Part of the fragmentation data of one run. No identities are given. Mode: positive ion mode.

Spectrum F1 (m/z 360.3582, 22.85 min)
strong (>30%): 119.0840 360.3577
medium (5-30%): 240.2651
weak (<5%): 242.2806

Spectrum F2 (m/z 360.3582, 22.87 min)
strong (>30%): 119.0517 240.2553
medium (5-30%): 242.2361 343.1893
weak (<5%): 287.2192 342.3479

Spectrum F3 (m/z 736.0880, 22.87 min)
strong (>30%): 109.0634 127.0736 184.0706 673.0550
medium (5-30%): 99.0429 99.0791 155.0680 173.0784 617.0302
weak (<5%): 185.0743 192.1438

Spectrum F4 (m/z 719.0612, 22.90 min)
strong (>30%): 109.0634 127.0736 184.0705 673.0546
medium (5-30%): 99.0428 99.0791 155.0680 173.0783 617.0302

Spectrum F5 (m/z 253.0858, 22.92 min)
strong (>30%): 108.9250 116.9664 132.9610 168.9815 229.9199
medium (5-30%): 95.0842 97.0999 109.0998 121.0991 123.1149 126.9355 150.9536 192.9998 195.0330 196.1660 211.1459 235.1429 239.9145

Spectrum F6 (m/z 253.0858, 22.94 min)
strong (>30%): 195.0035 211.0084 235.1744
medium (5-30%): 59.0658 168.9356 192.9938 217.1850 236.1213
weak (<5%): 109.1263 149.0974 151.1695 155.0471 165.0769 175.1629 176.9855 178.1353 179.1476 195.9673

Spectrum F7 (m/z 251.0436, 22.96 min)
strong (>30%): 175.0050 233.1417
medium (5-30%): 117.1363 139.1458 151.1365 153.1627 179.1706 181.1666 191.1690 193.0795 205.1249 206.9969 215.2116 223.1381 234.1340
weak (<5%): 59.0690 146.0404 209.2344

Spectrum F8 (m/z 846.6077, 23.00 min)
strong (>30%): 184.0706 283.2586
medium (5-30%): 133.0841
weak (<5%): 138.9923 173.8951 212.9575 213.9686 229.1126 244.0629 307.6690 318.9337 362.7384 458.0940 553.5177 635.1677 734.6028

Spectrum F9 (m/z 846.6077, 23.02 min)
strong (>30%): 661.6157
medium (5-30%): 283.2919 564.3633 628.4826 639.6937 662.2351 759.6915 810.5873 828.7393 829.7633
weak (<5%): 311.8888 415.3776 475.3559 748.8235 761.2767 785.5035 787.5200 802.5286

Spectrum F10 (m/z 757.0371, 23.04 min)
strong (>30%): 184.0704
medium (5-30%): 146.9795 311.2894 489.3470 565.2626 566.2701 610.3125 611.3173 613.3383 757.0345
weak (<5%): 164.9188 197.0687 201.1086 215.1252 270.7046 404.2594 454.9343 738.5586

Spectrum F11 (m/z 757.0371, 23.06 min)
strong (>30%): 671.3668 672.3534 696.4183 697.6383 698.3690 738.5702 739.4875
medium (5-30%): 183.9698 420.2597 515.2273 538.3925 610.4200 615.4735 649.5189 669.3907 674.4152 712.5082 745.3434

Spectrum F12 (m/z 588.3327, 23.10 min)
strong (>30%): 370.1688 588.3323
medium (5-30%): 152.0045 219.1711 241.1528

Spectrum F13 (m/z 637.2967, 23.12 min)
strong (>30%): 525.1728 581.2349
medium (5-30%): 337.0193 393.0817 469.1116 637.2975

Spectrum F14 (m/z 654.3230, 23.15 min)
strong (>30%): 637.3689
medium (5-30%): 219.2715 256.0677 309.2632 369.2733 441.2984 473.4997 508.5489 540.4513 593.3358 597.4419 598.4329 610.4232 636.5526 652.2360
weak (<5%): 135.0705 327.1469 522.3847

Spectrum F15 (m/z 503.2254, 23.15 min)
strong (>30%): 321.0239 377.0858
medium (5-30%): 117.0083 122.0696 147.0184 165.0289 347.0758 433.1475 447.1635 503.2232
weak (<5%): 121.0270 149.0422 175.0127 241.0575 299.0552 382.2750 403.1391

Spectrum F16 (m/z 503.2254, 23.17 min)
strong (>30%): 377.0584 433.2990
medium (5-30%): 281.2921 405.0161 446.1995 447.3049
weak (<5%): 215.0611 377.6855 378.3472 401.1750 460.1779 485.4944

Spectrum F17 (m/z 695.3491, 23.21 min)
strong (>30%): 610.6495 646.1030 658.7368 678.2042 686.8228
medium (5-30%): 184.1684 186.1059 255.1063 281.0846 326.1568 413.4012 429.4470 576.4041 621.3627 622.1404 639.3286 676.4101 678.9856

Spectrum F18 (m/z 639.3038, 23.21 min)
strong (>30%): 527.1781 583.2399
medium (5-30%): 337.0187 338.0220 393.0808 394.0840 395.0860 526.1750 582.2371 639.3022
weak (<5%): 147.1145 339.0239 470.1146 471.1162 525.1700

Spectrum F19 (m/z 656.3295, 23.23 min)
strong (>30%): 639.3593
medium (5-30%): 249.0791 368.2877 585.3324 597.6094 611.4399 629.3469 637.6041 638.5320 640.0817
weak (<5%): 161.0153 189.1510 523.3475 569.4203 582.5436 596.6771 613.7007 624.3159

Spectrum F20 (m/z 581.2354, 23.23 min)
strong (>30%): 525.1735 581.2360
medium (5-30%): 337.0199 393.0822 469.1124 526.1770
weak (<5%): 147.1152 219.1717 239.0440 295.1064 394.0856 470.1157

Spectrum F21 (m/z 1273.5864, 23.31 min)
strong (>30%): 581.2440 637.3214
medium (5-30%): 525.2994
weak (<5%): 469.1989

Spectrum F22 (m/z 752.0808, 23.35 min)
strong (>30%): 115.0738 143.0682
medium (5-30%): 114.0896 171.0626 304.2591 525.1539 647.0387
weak (<5%): 93.0325 111.0422 125.0578 248.1987 526.1608 581.2247

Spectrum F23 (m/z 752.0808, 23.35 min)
strong (>30%): 735.0361
medium (5-30%): 171.1104 304.2854 693.3317 697.1245
weak (<5%): 637.4163 677.5596 696.0996 722.2615 735.8430

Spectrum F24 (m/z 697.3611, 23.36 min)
strong (>30%): 581.2338
medium (5-30%): 393.0818 525.1692 637.2982 659.2756
weak (<5%): 91.1066 131.1056 148.1220 205.0553 220.2411 236.0402 301.9004 428.9587 453.3867 469.0930 479.8540 513.7076 521.2188

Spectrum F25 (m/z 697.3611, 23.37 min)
strong (>30%): 322.1742 327.2550 441.1037 449.0472 453.3359 468.1998 594.2601 599.8830 602.5245 619.6186 654.3661 659.8209 679.6714
medium (5-30%): 390.9573 632.9489

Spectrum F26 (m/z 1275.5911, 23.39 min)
strong (>30%): 582.3293 637.3740 638.3595 639.4089
medium (5-30%): 469.3565 525.2465 526.4075 581.3319 583.3289
weak (<5%): 337.1739 470.1614 545.7946 640.1213 767.8684 978.4832 1234.4133 1251.5791

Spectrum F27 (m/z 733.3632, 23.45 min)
strong (>30%): 184.0513 405.3283 471.9182 548.4235 616.0406 674.2897 677.1273 713.2662
medium (5-30%): 263.2855 298.9773 488.9912 543.5344 555.2312 635.4873 651.0673 716.3177 725.5876

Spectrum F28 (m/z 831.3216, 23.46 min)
strong (>30%): 184.1392 341.7651 538.5673 548.2760 610.3783 705.2734 783.3044 813.3927
medium (5-30%): 350.4298 366.3888 484.1373 634.7817 660.4812 727.7151 787.2952 818.2520

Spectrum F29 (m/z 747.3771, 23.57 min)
strong (>30%): 183.9993 662.3282
medium (5-30%): 185.1434 405.9980 515.8925 536.4058 539.9222 547.5364 615.4285 623.3154 633.7562 659.3545 663.0430 714.3597 718.4791 720.3419 721.6992 730.5537

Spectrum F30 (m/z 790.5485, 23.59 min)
strong (>30%): 184.0702
medium (5-30%): 98.0667 130.8651 133.0847 185.0730 200.8083 204.8089 311.3534 313.2786 320.8770 472.8987 525.1484 547.3087 763.3398
weak (<5%): 286.9606

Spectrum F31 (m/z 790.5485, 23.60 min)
strong (>30%): 605.7195 759.1771
medium (5-30%): 289.9977 317.1553 329.3318 590.2689 667.7460 681.8567 705.1974 721.4021 735.0374 772.2484 773.0519

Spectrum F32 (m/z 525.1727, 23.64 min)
strong (>30%): 469.1129 525.1741
medium (5-30%): 141.0686 227.0446 239.0444 337.0203 413.0509 470.1158
weak (<5%): 159.0789 169.0743 240.0478 283.1066 295.1068 313.1169 393.0829 414.0545

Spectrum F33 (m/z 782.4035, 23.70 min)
strong (>30%): 723.4822 746.6418
medium (5-30%): 184.0049 356.2006 362.2403 489.2518 514.1404 553.4669 599.6422 620.3591 652.0811 660.3702 662.4258 719.3909 722.3239 739.5751 764.6616 765.5342

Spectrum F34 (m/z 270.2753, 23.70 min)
strong (>30%): 270.2755
medium (5-30%): 158.1517

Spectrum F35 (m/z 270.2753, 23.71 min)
strong (>30%): 158.1185
medium (5-30%): 229.1393 252.2047 253.1665
weak (<5%): 173.1636 197.0990 206.2276 239.7888

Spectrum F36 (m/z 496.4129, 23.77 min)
strong (>30%): 104.1055 133.0839
medium (5-30%): 97.0997 177.1094 184.0704 283.1716
weak (<5%): 111.1150 117.0893 124.9977 135.0994 151.0936 195.1188 239.1459 364.0145 469.0871

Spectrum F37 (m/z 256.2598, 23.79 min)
strong (>30%): 60.0863 215.1525 238.1912 239.1942
medium (5-30%): 109.0675 116.0108 120.9841 156.1838 158.0001 167.1591 170.1963 187.0016 191.0370 198.2044 210.8545 213.9995 237.2475 242.0738

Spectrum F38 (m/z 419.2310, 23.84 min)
strong (>30%): 221.0508 297.1361
medium (5-30%): 117.0067 193.0275 219.0576 401.2637
weak (<5%): 181.0520 275.1526 323.1523

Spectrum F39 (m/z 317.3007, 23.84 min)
strong (>30%): 93.0530 106.0853 111.0423 159.1132 271.2011 276.9629 299.1964 299.2334
medium (5-30%): 90.0073 149.0642 173.8130 302.7858

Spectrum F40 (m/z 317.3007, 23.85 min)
strong (>30%): 93.0987 299.1564
medium (5-30%): 177.0451 198.0738 205.2274 214.1711 215.1198 219.1078 240.0334 247.0904 254.1778 259.1259 272.1237 274.0118 275.1245 289.3629 300.1873 301.1084

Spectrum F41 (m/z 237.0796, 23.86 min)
strong (>30%): 116.9665 195.0332
medium (5-30%): 134.9767 237.0805
weak (<5%): 152.9870

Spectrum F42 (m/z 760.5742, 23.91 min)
strong (>30%): 183.9944
medium (5-30%): 281.0217 503.0932 505.2119 547.3624 575.5314 675.3522 677.3724 742.6910 743.5684
weak (<5%): 355.1968 430.0795 431.1819 504.4429 676.4156 697.6584 716.8181 725.5458

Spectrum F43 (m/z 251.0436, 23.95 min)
strong (>30%): 174.9754 233.2119
medium (5-30%): 117.0738 135.1782 163.1607 205.2090 209.2443 215.1939
weak (<5%): 95.0249 113.1494 149.1815 167.1912 181.1836 187.1679 223.1937 232.1935

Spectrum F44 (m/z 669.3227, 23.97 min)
strong (>30%): 313.1154 369.1772 557.1974 613.2593 669.3207
medium (5-30%): 181.0234 245.0901 283.1054
weak (<5%): 189.0281 227.0432 339.1673 353.1822 383.1927 501.1360

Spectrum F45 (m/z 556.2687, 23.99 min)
strong (>30%): 97.0999 111.1153 199.1295 283.2586
medium (5-30%): 95.0478 95.0843 104.1057 107.0480 109.0997 125.1307 128.1050 133.0838 142.1204 160.1310 215.1250 297.2745 311.2889 451.2491

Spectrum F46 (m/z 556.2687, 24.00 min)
strong (>30%): 223.1265 381.1795 539.1791
medium (5-30%): 153.0736 283.1076 297.0986 311.0790 325.1436
weak (<5%): 139.1084 167.1252 199.1169 269.1035 339.1745 371.2846 475.2933 498.3130 537.6104 547.6283

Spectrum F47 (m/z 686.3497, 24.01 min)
strong (>30%): 133.0841 184.0702 524.2620
medium (5-30%): 149.0430 177.1089 221.0823 225.0390 266.9836 341.0127 343.0110 355.0671 356.0652 357.0622 359.0250 361.0220 429.0797 431.0826 523.2622

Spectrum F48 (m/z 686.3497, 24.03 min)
strong (>30%): 431.1354 669.4856
medium (5-30%): 343.2032 429.0213 430.1671 459.3092 524.2913 626.4474 627.5011 668.3687
weak (<5%): 357.0783 371.1375 468.1951 558.2628 566.3892 625.4940 628.4933 677.0231

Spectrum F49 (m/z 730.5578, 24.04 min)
strong (>30%): 133.0841
medium (5-30%): 97.0999 111.1153 117.0894 131.0684 177.1095 184.0704
weak (<5%): 135.0998 175.0936 221.1354 339.2852

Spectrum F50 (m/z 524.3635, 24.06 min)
strong (>30%): 104.1057 184.0706
medium (5-30%): 506.3529 524.3634
weak (<5%): 258.1064 341.3003

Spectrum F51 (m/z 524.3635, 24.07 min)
strong (>30%): 506.3775
medium (5-30%): 183.9932 469.1362
weak (<5%): 507.4261

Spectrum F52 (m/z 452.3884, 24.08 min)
strong (>30%): 133.0840 239.1452 280.2959 298.3058
medium (5-30%): 151.0944 177.1094 195.1203 258.2762 378.2723 434.2976 435.3616
weak (<5%): 95.0842 97.0995 111.1151 117.0895 123.1153 376.0521

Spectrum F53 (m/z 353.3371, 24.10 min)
strong (>30%): 95.0843 97.0999 109.0997 111.1153 123.1152 137.1305 151.1459 191.1765
medium (5-30%): 121.0995 125.1307 127.1100 135.1149 149.1303 163.1457 165.1614 177.1612 179.1767 193.1920

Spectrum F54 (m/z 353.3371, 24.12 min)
strong (>30%): 109.1128 123.1004 137.0636 151.0918 165.1215 191.0906 193.0888 309.2363 317.2837 335.2504 353.3372
medium (5-30%): 95.0684 125.0563 127.0666 179.1659 207.2049 221.2451 275.2238

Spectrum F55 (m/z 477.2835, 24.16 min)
strong (>30%): 373.2303 459.2601 460.3513
medium (5-30%): 222.2166 344.2601 348.1946 351.1774 357.2642 385.1860 403.2497 415.3471 416.4556 417.2612 419.2201 421.2433 432.8531 445.2164 450.2979

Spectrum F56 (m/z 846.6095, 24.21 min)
strong (>30%): 661.6392
medium (5-30%): 759.6425 787.6628 828.4352 829.5867
weak (<5%): 506.4334 562.0656 564.1718 639.6753 659.5151 761.5166 775.0521 788.6577 790.5693 803.5637 810.6317 811.6367 831.6720

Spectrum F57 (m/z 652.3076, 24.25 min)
strong (>30%): 635.3422
medium (5-30%): 634.2095
weak (<5%): 184.0677 324.2533 511.4843 561.0266 592.2646 595.3220 596.3133 643.4478

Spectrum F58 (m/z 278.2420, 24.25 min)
strong (>30%): 278.2409
medium (5-30%): 201.0438 217.1143 219.0527

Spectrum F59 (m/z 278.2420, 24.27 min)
strong (>30%): 236.0648 260.1700 261.1463
medium (5-30%): 155.0000 160.0903 161.1919 165.1505 202.9669 218.0393 219.1511 232.1822 243.2467
weak (<5%): 149.1417 220.0216

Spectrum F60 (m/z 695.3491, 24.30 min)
strong (>30%): 183.9864 605.3969 610.3716 621.9051 635.3729 677.2921 678.4608 686.4667
medium (5-30%): 298.7794 495.4486 572.5238 597.4493 613.4800 620.5993 636.4927 638.3375 639.1498 652.3214

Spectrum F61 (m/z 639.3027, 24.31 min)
strong (>30%): 527.1776 583.2393
medium (5-30%): 394.0836 395.0856 526.1750 582.2368 639.3020
weak (<5%): 337.0189 338.0218 393.0802 470.1132 471.1161

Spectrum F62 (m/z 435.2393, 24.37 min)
strong (>30%): 98.9829 379.1769
medium (5-30%): 210.9469 323.1149 435.2410
weak (<5%): 124.9980 133.0841 183.0390 184.0706 208.9502 212.9434 228.9992

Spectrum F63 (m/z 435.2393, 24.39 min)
strong (>30%): 322.8709 379.1438
medium (5-30%): 320.8523 324.9488 417.2252
weak (<5%): 210.9533 229.0114 323.9226 378.1564

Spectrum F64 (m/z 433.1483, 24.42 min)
strong (>30%): 98.9829 210.9468 433.1475
medium (5-30%): 208.9500 244.9935 320.9147 321.0240 322.9111 377.0863
weak (<5%): 212.9436

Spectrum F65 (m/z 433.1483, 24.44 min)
strong (>30%): 320.9066 322.8647 377.0786
medium (5-30%): 211.0149
weak (<5%): 208.9150 318.9064 415.2980

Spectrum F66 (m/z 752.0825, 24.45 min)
strong (>30%): 115.0737 143.0682 184.0703 283.2592 562.2412
medium (5-30%): 121.0628 133.0838 135.0779 171.0622 215.1243 421.2071 465.2361 593.3179 639.2344 653.4791
weak (<5%): 146.9790 452.3113 557.9446

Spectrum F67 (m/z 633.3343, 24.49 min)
strong (>30%): 265.3216 321.2858 341.0769 433.1832 548.3723 558.9380 573.3895 615.3531 616.3726
medium (5-30%): 169.0666 295.3084 413.6781 445.1426 485.5341 557.4982 589.7169 601.3827 606.2805

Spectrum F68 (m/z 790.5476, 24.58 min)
strong (>30%): 605.5653
medium (5-30%): 591.3785 731.4058 772.6204 773.4873
weak (<5%): 334.7928 508.2947 524.4587 575.6123 606.4142 649.6287 672.5767 692.2435 693.1918 708.5927 747.6633 752.5509 758.3270

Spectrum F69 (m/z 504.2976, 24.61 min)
strong (>30%): 461.2573
medium (5-30%): 341.3002 443.2466 504.2976
weak (<5%): 120.9644 145.9956 194.9999

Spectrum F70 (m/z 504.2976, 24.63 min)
strong (>30%): 443.2006 461.2445
medium (5-30%): 486.2858 487.3666
weak (<5%): 495.8154

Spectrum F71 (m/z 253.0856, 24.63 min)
strong (>30%): 108.9250 116.9664 168.9814 195.0328 229.9198
medium (5-30%): 95.0842 97.1000 109.0995 123.1149 126.9350 132.9610 137.1307 150.9533 193.0000 196.1659 235.1256 235.1623 239.9139

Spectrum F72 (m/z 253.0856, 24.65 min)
strong (>30%): 192.9388 194.9889 210.9835 235.1875
medium (5-30%): 151.1088 165.0295 174.9658 176.9940 207.0304 217.1484
weak (<5%): 123.1163 137.1734 141.1058 168.9997 197.1335 209.1417 225.1603 236.0308

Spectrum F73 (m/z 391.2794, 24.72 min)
strong (>30%): 148.9337 195.0315 251.0602 279.0926
medium (5-30%): 89.0740 113.0316 132.9920 166.9345 177.0482 261.0355 285.2826 329.3450 347.3006 373.1663
weak (<5%): 71.0723 241.2709 303.3248 374.0556

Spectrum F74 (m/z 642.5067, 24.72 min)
strong (>30%): 133.0841
medium (5-30%): 97.0999 117.0894 177.1095
weak (<5%): 111.1153 131.0683 175.0939 221.1348 299.2901

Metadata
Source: Homo sapiens
MS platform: LTQ Orbitrap Velos
Sample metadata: time: 48 h; extract: MPLEx chloroform/methanol, organic phase (lipids); treatment: pandemic H1N1 influenza virus (Cal04); strain: Calu-3; method: lipidomics LC-MS/MS, positive mode, C18 column, LTQ Orbitrap Velos; material: cultured lung cells, lipid extract
Data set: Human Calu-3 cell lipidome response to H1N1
